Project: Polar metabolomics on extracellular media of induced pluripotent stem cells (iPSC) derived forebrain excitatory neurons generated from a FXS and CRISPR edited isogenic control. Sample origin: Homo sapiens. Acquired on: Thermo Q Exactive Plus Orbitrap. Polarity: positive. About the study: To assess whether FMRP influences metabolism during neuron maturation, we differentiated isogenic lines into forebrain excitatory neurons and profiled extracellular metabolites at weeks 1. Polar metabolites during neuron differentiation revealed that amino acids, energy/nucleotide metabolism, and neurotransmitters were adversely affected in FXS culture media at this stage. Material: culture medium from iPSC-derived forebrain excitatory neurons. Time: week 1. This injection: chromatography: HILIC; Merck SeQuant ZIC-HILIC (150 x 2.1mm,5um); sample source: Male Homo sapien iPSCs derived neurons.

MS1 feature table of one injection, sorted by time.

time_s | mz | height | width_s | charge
278 | 101.108 | 1.7e5 | 151 | -
278 | 146.980 | 1.3e5 | 100 | -
278 | 209.103 | 1.1e5 | 49 | -
278 | 118.082 | 1.1e5 | 54 | -
278 | 265.112 | 9.1e4 | 28 | -
278 | 169.108 | 8.4e4 | 134 | -
278 | 161.082 | 7.3e4 | 100 | -
278 | 162.112 | 7.2e4 | 75 | -
278 | 116.082 | 5.7e4 | 72 | -
278 | 152.107 | 4.7e4 | 38 | -
278 | 194.104 | 4.4e4 | 17 | -
278 | 100.087 | 4.1e4 | 19 | -
278 | 136.067 | 3.9e4 | 9 | -
278 | 151.073 | 3.5e4 | 9 | -
279 | 194.067 | 1.6e5 | 40 | -
279 | 184.097 | 1.4e5 | 27 | -
279 | 215.139 | 9.7e4 | 26 | -
279 | 154.061 | 5.4e4 | 59 | -
279 | 264.109 | 4.6e4 | 22 | -
281 | 220.133 | 1.3e5 | 64 | -
281 | 97.992 | 1.2e5 | 69 | -
281 | 137.071 | 7.8e4 | 13 | -
281 | 222.122 | 6.4e4 | 17 | -
281 | 141.051 | 5.8e4 | 69 | -
281 | 393.297 | 5.1e4 | 9 | -
281 | 187.108 | 4.6e4 | 61 | -
282 | 210.134 | 4.6e5 | 16 | 1
282 | 137.069 | 1.7e5 | 9 | -
282 | 164.067 | 1.3e5 | 78 | -
282 | 128.090 | 5.9e4 | 46 | -
282 | 173.082 | 4.2e4 | 51 | -
283 | 70.066 | 2.8e5 | 73 | -
283 | 110.060 | 1.3e5 | 61 | -
283 | 172.112 | 6.3e4 | 10 | -
283 | 416.373 | 5.5e4 | 52 | -
285 | 143.154 | 2.8e5 | 25 | -
285 | 277.199 | 2.1e5 | 160 | -
285 | 76.076 | 1.7e5 | 149 | -
285 | 106.087 | 1.4e5 | 93 | -
285 | 216.066 | 1.3e5 | 14 | -
285 | 118.091 | 1.1e5 | 29 | -
285 | 155.093 | 8.1e4 | 20 | -
285 | 250.043 | 6.7e4 | 7 | -
285 | 216.124 | 6.5e4 | 36 | -
285 | 478.165 | 6.4e4 | 9 | -
285 | 283.165 | 6.0e4 | 56 | -
285 | 142.123 | 5.2e4 | 14 | -
285 | 109.101 | 5.1e4 | 54 | -
285 | 136.049 | 4.7e4 | 14 | -
285 | 196.108 | 4.5e4 | 7 | -
285 | 153.113 | 4.4e4 | 14 | -
286 | 146.118 | 3.4e5 | 22 | -
286 | 400.101 | 3.3e5 | 14 | -
286 | 141.066 | 1.9e5 | 103 | -
286 | 267.077 | 1.7e5 | 12 | -
286 | 127.050 | 1.5e5 | 103 | -
286 | 212.105 | 9.4e4 | 9 | -
286 | 174.112 | 6.0e4 | 48 | -
286 | 209.128 | 5.9e4 | 35 | -
286 | 169.142 | 4.2e4 | 17 | -
288 | 310.128 | 1.7e5 | 33 | -
288 | 89.080 | 1.6e5 | 154 | -
288 | 227.085 | 1.4e5 | 20 | -
288 | 115.123 | 1.3e5 | 103 | -
288 | 275.075 | 1.3e5 | 12 | -
288 | 170.065 | 9.7e4 | 12 | -
289 | 156.077 | 3.6e5 | 59 | -
289 | 280.121 | 2.3e5 | 10 | -
289 | 218.102 | 2.3e5 | 91 | -
289 | 175.144 | 8.7e4 | 32 | -
291 | 209.095 | 2.3e5 | 10 | -
291 | 421.137 | 2.3e5 | 33 | -
291 | 228.232 | 1.6e5 | 126 | -
292 | 345.087 | 1.7e5 | 7 | -
292 | 548.296 | 1.4e5 | 7 | -
293 | 77.039 | 3.8e5 | 6 | -
293 | 193.095 | 2.6e5 | 30 | -
293 | 404.218 | 2.2e5 | 23 | -
293 | 132.081 | 1.7e5 | 14 | -
295 | 218.139 | 4.7e5 | 19 | -
295 | 552.164 | 2.9e5 | 14 | -
295 | 333.147 | 1.6e5 | 17 | -
295 | 213.094 | 1.5e5 | 7 | -
296 | 172.116 | 4.8e5 | 57 | -
296 | 397.111 | 4.5e5 | 21 | -
296 | 411.062 | 3.3e5 | 17 | -
296 | 161.107 | 2.7e5 | 17 | -
296 | 182.081 | 2.4e5 | 29 | -
296 | 391.093 | 2.2e5 | 19 | -
296 | 94.066 | 1.8e5 | 24 | -
296 | 106.065 | 1.6e5 | 7 | -
298 | 206.025 | 3.5e5 | 11 | -
298 | 257.147 | 2.5e5 | 13 | -
298 | 440.094 | 2.3e5 | 9 | -
298 | 104.061 | 2.0e5 | 11 | -
298 | 79.055 | 1.6e5 | 11 | -
298 | 394.160 | 1.4e5 | 21 | -
299 | 518.213 | 3.9e5 | 20 | 1
299 | 540.195 | 3.1e5 | 17 | -
299 | 103.050 | 1.7e5 | 11 | -
301 | 166.073 | 4.7e5 | 17 | -
301 | 166.019 | 4.0e5 | 14 | -
301 | 236.073 | 3.5e5 | 37 | -
301 | 351.124 | 3.3e5 | 13 | -
301 | 534.191 | 2.4e5 | 20 | -
301 | 154.053 | 2.2e5 | 24 | -
301 | 145.097 | 1.7e5 | 194 | -
303 | 92.058 | 2.4e5 | 16 | -
303 | 584.171 | 2.1e5 | 13 | -
303 | 295.158 | 1.8e5 | 17 | -
303 | 252.048 | 1.6e5 | 37 | -
305 | 120.101 | 2.1e5 | 20 | -
305 | 374.023 | 2.0e5 | 17 | -
305 | 102.128 | 1.9e5 | 37 | -
305 | 548.296 | 1.7e5 | 10 | -
305 | 105.045 | 1.4e5 | 29 | -
306 | 276.144 | 3.7e5 | 19 | -
306 | 200.184 | 1.0e5 | 29 | -
308 | 316.137 | 4.2e5 | 24 | 1
308 | 275.103 | 1.2e5 | 11 | -
308 | 228.123 | 9.4e4 | 10 | -
308 | 143.154 | 8.0e4 | 10 | -
308 | 440.094 | 7.7e4 | 6 | -
309 | 139.098 | 4.7e5 | 13 | -
309 | 157.097 | 1.2e5 | 9 | -
309 | 279.159 | 1.1e5 | 27 | -
309 | 255.145 | 7.8e4 | 7 | -
309 | 189.102 | 7.8e4 | 9 | -
311 | 239.106 | 2.2e5 | 14 | -
311 | 128.082 | 1.4e5 | 34 | -
311 | 88.113 | 1.1e5 | 29 | -
311 | 284.128 | 1.1e5 | 11 | -
311 | 146.096 | 7.4e4 | 12 | -
312 | 136.076 | 3.8e5 | 39 | -
312 | 253.122 | 3.8e5 | 17 | -
312 | 175.002 | 2.2e5 | 17 | -
312 | 280.121 | 2.1e5 | 13 | -
312 | 192.102 | 2.0e5 | 37 | -
312 | 302.125 | 2.0e5 | 14 | -
312 | 119.049 | 9.7e4 | 12 | -
312 | 164.071 | 9.4e4 | 22 | -
312 | 172.133 | 9.0e4 | 22 | -
312 | 200.054 | 8.4e4 | 13 | -
312 | 200.092 | 8.3e4 | 23 | -
312 | 193.108 | 8.1e4 | 22 | -
312 | 175.119 | 7.6e4 | 17 | -
312 | 281.201 | 7.1e4 | 13 | -
313 | 445.165 | 4.0e5 | 39 | -
313 | 98.060 | 1.8e5 | 27 | -
313 | 250.080 | 1.2e5 | 12 | -
313 | 204.102 | 1.2e5 | 17 | -
313 | 135.092 | 9.5e4 | 9 | -
313 | 115.050 | 6.7e4 | 20 | -
313 | 370.115 | 5.4e4 | 6 | -
313 | 250.043 | 4.9e4 | 13 | -
315 | 83.061 | 4.0e5 | 16 | -
315 | 178.086 | 1.4e5 | 27 | -
315 | 129.066 | 1.4e5 | 34 | -
315 | 170.096 | 1.1e5 | 26 | -
315 | 116.107 | 9.1e4 | 24 | -
315 | 89.108 | 8.9e4 | 17 | -
315 | 216.124 | 6.7e4 | 23 | -
315 | 428.275 | 6.7e4 | 20 | -
315 | 138.091 | 6.6e4 | 19 | -
315 | 284.197 | 5.9e4 | 17 | -
315 | 116.082 | 4.9e4 | 10 | -
316 | 122.097 | 1.9e5 | 30 | -
316 | 152.071 | 1.4e5 | 27 | -
316 | 138.043 | 1.4e5 | 13 | -
316 | 87.056 | 1.3e5 | 26 | -
316 | 163.112 | 9.7e4 | 19 | -
316 | 118.082 | 9.5e4 | 7 | -
316 | 161.096 | 8.9e4 | 24 | -
316 | 131.082 | 8.3e4 | 24 | -
316 | 158.081 | 7.4e4 | 24 | -
316 | 75.056 | 6.2e4 | 23 | -
316 | 177.139 | 4.9e4 | 6 | -
316 | 198.124 | 4.9e4 | 13 | -
316 | 167.154 | 4.1e4 | 14 | -
318 | 217.097 | 9.3e4 | 20 | -
318 | 295.066 | 5.8e4 | 12 | -
318 | 141.051 | 4.7e4 | 17 | -
318 | 152.057 | 4.5e4 | 9 | -
319 | 137.082 | 2.8e5 | 16 | -
319 | 128.954 | 2.0e5 | 10 | -
319 | 138.066 | 1.8e5 | 27 | -
319 | 224.114 | 9.0e4 | 12 | -
319 | 182.104 | 8.7e4 | 13 | -
319 | 416.373 | 8.4e4 | 10 | -
319 | 160.097 | 6.5e4 | 22 | -
319 | 254.175 | 4.1e4 | 12 | -
321 | 83.061 | 4.6e5 | 20 | -
321 | 113.071 | 4.4e5 | 32 | -
321 | 140.082 | 3.7e5 | 31 | -
321 | 145.134 | 3.7e5 | 40 | -
321 | 123.040 | 3.4e5 | 40 | -
321 | 125.107 | 2.7e5 | 30 | -
321 | 137.065 | 2.7e5 | 19 | -
321 | 109.076 | 2.6e5 | 47 | -
321 | 149.082 | 2.4e5 | 20 | -
321 | 225.131 | 2.2e5 | 76 | -
321 | 163.098 | 2.2e5 | 29 | -
321 | 250.093 | 2.2e5 | 33 | -
321 | 151.098 | 2.2e5 | 24 | -
321 | 154.097 | 1.9e5 | 30 | -
321 | 125.082 | 1.9e5 | 29 | -
321 | 169.072 | 1.9e5 | 14 | -
321 | 148.087 | 1.9e5 | 27 | -
321 | 155.154 | 1.8e5 | 17 | -
321 | 134.071 | 1.8e5 | 24 | -
321 | 187.116 | 1.6e5 | 34 | -
321 | 115.123 | 1.5e5 | 33 | -
321 | 237.196 | 1.5e5 | 27 | -
321 | 179.093 | 1.5e5 | 24 | -
321 | 167.093 | 1.5e5 | 17 | -
321 | 127.050 | 1.3e5 | 32 | -
321 | 132.095 | 1.3e5 | 11 | -
321 | 175.098 | 1.3e5 | 27 | -
321 | 141.066 | 1.3e5 | 34 | -
321 | 400.101 | 1.3e5 | 19 | -
321 | 198.112 | 1.3e5 | 26 | -
321 | 204.088 | 1.2e5 | 26 | -
321 | 181.108 | 1.1e5 | 20 | -
321 | 126.055 | 1.1e5 | 23 | -
321 | 164.082 | 1.0e5 | 16 | -
321 | 139.050 | 9.8e4 | 20 | -
321 | 137.059 | 9.6e4 | 23 | -
321 | 164.093 | 9.4e4 | 27 | -
321 | 135.067 | 8.9e4 | 16 | -
321 | 165.077 | 8.8e4 | 23 | -
321 | 212.087 | 8.7e4 | 12 | -
321 | 405.199 | 8.3e4 | 16 | -
321 | 203.121 | 8.2e4 | 6 | -
321 | 150.055 | 7.9e4 | 24 | -
321 | 84.045 | 7.8e4 | 23 | -
321 | 99.067 | 7.8e4 | 22 | -
321 | 160.076 | 7.7e4 | 13 | -
321 | 192.138 | 7.6e4 | 22 | -
321 | 178.109 | 7.4e4 | 23 | -
321 | 155.093 | 7.3e4 | 23 | -
321 | 207.124 | 7.0e4 | 16 | -
321 | 303.123 | 6.6e4 | 9 | -
321 | 207.101 | 6.6e4 | 20 | -
321 | 181.097 | 6.5e4 | 22 | -
321 | 253.085 | 6.3e4 | 12 | -
321 | 214.144 | 6.3e4 | 16 | -
321 | 206.117 | 5.9e4 | 13 | -
321 | 134.060 | 5.7e4 | 14 | -
321 | 147.055 | 5.6e4 | 19 | -
321 | 150.091 | 5.4e4 | 14 | -
321 | 162.103 | 4.2e4 | 14 | -
322 | 217.155 | 4.2e5 | 16 | -
322 | 126.066 | 3.1e5 | 30 | -
322 | 139.018 | 2.3e5 | 131 | -
322 | 85.077 | 2.2e5 | 29 | -
322 | 146.081 | 1.2e5 | 33 | -
322 | 120.102 | 1.2e5 | 20 | -
322 | 210.112 | 1.1e5 | 26 | -
322 | 268.140 | 1.0e5 | 10 | -
322 | 400.244 | 8.9e4 | 27 | -
322 | 383.217 | 8.8e4 | 23 | -
322 | 169.076 | 8.6e4 | 13 | -
322 | 170.092 | 8.1e4 | 23 | -
322 | 108.081 | 8.0e4 | 13 | -
322 | 137.071 | 6.5e4 | 20 | -
322 | 128.107 | 6.2e4 | 14 | -
322 | 96.056 | 5.1e4 | 19 | -
324 | 244.118 | 3.0e5 | 22 | 1
324 | 176.066 | 2.4e5 | 12 | -
324 | 365.207 | 1.4e5 | 27 | -
324 | 228.098 | 1.1e5 | 20 | -
324 | 102.067 | 7.0e4 | 17 | -
324 | 184.108 | 6.9e4 | 10 | -
324 | 212.128 | 6.9e4 | 20 | -
324 | 165.102 | 6.3e4 | 16 | -
324 | 187.144 | 6.3e4 | 13 | -
324 | 209.103 | 5.4e4 | 9 | -
324 | 158.986 | 5.2e4 | 6 | -
324 | 279.093 | 5.0e4 | 16 | -
324 | 227.103 | 4.5e4 | 14 | -
325 | 130.086 | 3.5e5 | 30 | -
325 | 130.050 | 1.3e5 | 20 | -
325 | 118.082 | 1.2e5 | 22 | -
325 | 150.103 | 1.2e5 | 24 | -
325 | 208.133 | 7.8e4 | 20 | -
325 | 252.102 | 7.6e4 | 12 | -
325 | 191.093 | 7.3e4 | 17 | -
325 | 353.207 | 6.6e4 | 13 | -
325 | 185.128 | 5.4e4 | 23 | -
325 | 82.066 | 4.6e4 | 10 | -
326 | 132.097 | 4.7e5 | 9 | -
326 | 133.099 | 1.9e5 | 7 | -
326 | 212.084 | 1.3e5 | 12 | -
326 | 203.081 | 1.1e5 | 11 | -
326 | 138.103 | 9.9e4 | 22 | -
326 | 236.124 | 6.1e4 | 6 | -
326 | 210.079 | 5.2e4 | 6 | -
328 | 283.070 | 4.8e5 | 13 | -
328 | 221.092 | 1.8e5 | 11 | -
328 | 132.093 | 1.3e5 | 13 | -
328 | 174.128 | 1.3e5 | 33 | -
328 | 216.066 | 1.3e5 | 27 | -
328 | 133.108 | 1.1e5 | 11 | -
328 | 132.086 | 9.8e4 | 10 | -
328 | 232.040 | 9.3e4 | 24 | -
328 | 318.079 | 8.7e4 | 7 | -
328 | 205.108 | 6.7e4 | 13 | -
328 | 218.158 | 5.8e4 | 11 | -
329 | 472.176 | 3.2e5 | 7 | -
329 | 521.170 | 2.7e5 | 10 | -
329 | 370.233 | 2.1e5 | 14 | -
329 | 302.114 | 1.8e5 | 13 | -
329 | 241.154 | 1.6e5 | 32 | -
329 | 89.080 | 1.5e5 | 34 | -
329 | 234.149 | 1.2e5 | 16 | -
329 | 781.247 | 1.1e5 | 6 | -
329 | 126.103 | 1.0e5 | 17 | -
329 | 175.087 | 1.0e5 | 9 | -
329 | 132.150 | 8.7e4 | 10 | -
329 | 123.067 | 8.7e4 | 24 | -
329 | 213.160 | 7.2e4 | 19 | -
329 | 151.061 | 7.2e4 | 19 | -
329 | 222.099 | 6.4e4 | 22 | -
329 | 98.080 | 6.2e4 | 19 | -
331 | 710.274 | 4.2e5 | 6 | -
331 | 327.206 | 4.1e5 | 14 | -
331 | 759.267 | 4.0e5 | 6 | -
331 | 753.250 | 3.8e5 | 7 | -
331 | 263.084 | 3.0e5 | 13 | -
331 | 84.081 | 2.8e5 | 29 | -
331 | 128.071 | 2.5e5 | 37 | -
331 | 501.182 | 2.5e5 | 10 | -
331 | 123.055 | 2.2e5 | 9 | -
331 | 224.092 | 2.1e5 | 20 | -
331 | 200.164 | 2.0e5 | 6 | -
331 | 137.082 | 1.9e5 | 7 | -
331 | 198.080 | 1.7e5 | 29 | -
331 | 101.108 | 1.5e5 | 27 | -
331 | 102.092 | 1.5e5 | 20 | -
331 | 158.118 | 1.4e5 | 13 | -
331 | 514.312 | 1.3e5 | 11 | -
331 | 313.176 | 1.2e5 | 29 | -
331 | 179.154 | 8.9e4 | 9 | -
331 | 98.097 | 5.1e4 | 22 | -
332 | 146.980 | 1.6e5 | 30 | -
332 | 213.123 | 1.4e5 | 33 | -
332 | 150.066 | 1.0e5 | 16 | -
332 | 100.051 | 8.1e4 | 26 | -
334 | 771.223 | 2.5e5 | 6 | -
334 | 157.134 | 1.6e5 | 21 | -
334 | 129.139 | 1.5e5 | 24 | -
335 | 342.169 | 3.3e5 | 18 | -
335 | 76.076 | 2.6e5 | 30 | -
335 | 607.239 | 2.4e5 | 6 | -
335 | 169.080 | 1.9e5 | 10 | -
335 | 404.185 | 1.5e5 | 10 | -
336 | 312.195 | 4.0e5 | 7 | -
339 | 119.300 | 2.4e5 | 17 | -
339 | 155.118 | 1.6e5 | 10 | -
342 | 237.091 | 3.1e5 | 14 | -
345 | 79.478 | 1.9e5 | 11 | -
345 | 70.066 | 1.8e5 | 6 | -
346 | 132.092 | 4.1e5 | 16 | -
346 | 242.098 | 4.0e5 | 17 | -
349 | 538.284 | 2.2e5 | 7 | -
352 | 86.105 | 4.9e5 | 8 | -
352 | 239.223 | 4.2e5 | 10 | -
352 | 132.053 | 3.3e5 | 14 | -
352 | 86.071 | 2.4e5 | 18 | -
353 | 121.084 | 1.6e5 | 26 | -
353 | 445.203 | 1.3e5 | 11 | -
355 | 678.290 | 3.3e5 | 13 | -
355 | 84.081 | 2.9e5 | 62 | -
356 | 515.161 | 4.0e5 | 11 | -
356 | 406.168 | 3.0e5 | 9 | -
356 | 409.211 | 2.6e5 | 11 | -
356 | 132.089 | 2.3e5 | 16 | -
356 | 235.075 | 2.3e5 | 20 | -
356 | 342.169 | 1.9e5 | 9 | -
358 | 87.027 | 4.8e5 | 13 | -
358 | 188.061 | 4.7e5 | 7 | -
358 | 262.128 | 3.8e5 | 16 | -
358 | 327.206 | 3.2e5 | 10 | -
358 | 237.091 | 2.9e5 | 21 | -
358 | 206.094 | 2.6e5 | 20 | -
358 | 205.106 | 2.4e5 | 11 | -
358 | 99.092 | 2.2e5 | 11 | -
358 | 74.061 | 2.0e5 | 10 | -
358 | 142.086 | 1.4e5 | 7 | -
358 | 200.165 | 1.3e5 | 27 | -
358 | 103.055 | 1.2e5 | 19 | -
358 | 81.920 | 1.2e5 | 6 | -
359 | 753.250 | 4.0e5 | 9 | 1
359 | 151.058 | 3.0e5 | 9 | -
359 | 236.083 | 3.0e5 | 23 | -
359 | 710.274 | 2.7e5 | 9 | -
359 | 109.064 | 1.9e5 | 14 | -
359 | 115.054 | 1.1e5 | 17 | -
359 | 139.988 | 1.0e5 | 14 | -
359 | 84.045 | 7.1e4 | 37 | -
